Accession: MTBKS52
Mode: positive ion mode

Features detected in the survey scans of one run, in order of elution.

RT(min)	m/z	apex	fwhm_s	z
17.53	658.635	3.5e1	14	-
17.53	567.563	2.6e1	5	-
17.53	647.624	2.6e1	4	-
17.53	498.497	2.4e1	4	-
17.53	706.718	2.0e1	4	-
17.53	495.488	1.9e1	4	-
17.53	182.970	1.7e1	2	-
17.53	712.671	1.6e1	3	-
17.53	501.416	1.2e1	5	-
17.54	550.542	5.3e1	10	-
17.54	510.499	4.6e1	5	-
17.54	630.604	4.5e1	7	-
17.54	650.657	4.4e1	5	-
17.54	602.571	3.6e1	7	-
17.54	482.460	1.9e1	4	-
17.54	698.662	1.9e1	7	-
17.54	492.458	1.7e1	4	-
17.54	111.024	1.6e1	10	-
17.54	100.099	1.4e1	5	-
17.54	250.187	1.1e1	4	-
17.54	463.395	9.1e0	4	-
17.55	624.646	4.2e1	13	-
17.55	660.657	3.7e1	4	-
17.55	563.533	3.6e1	3	-
17.55	598.614	3.0e1	5	-
17.55	565.548	2.8e1	9	-
17.55	687.666	2.4e1	6	-
17.55	561.531	1.9e1	3	-
17.56	678.690	3.5e1	5	-
17.56	591.575	3.2e1	7	-
17.56	569.585	2.1e1	5	-
17.56	525.528	2.0e1	9	-
17.56	149.938	9.1e0	3	-
17.56	592.583	6.2e1	12	-
17.56	648.637	5.2e1	10	-
17.56	141.963	3.0e1	3	-
17.56	674.676	2.9e1	5	-
17.56	643.599	1.5e1	7	-
17.56	407.337	8.1e0	4	-
17.57	692.701	2.8e1	5	-
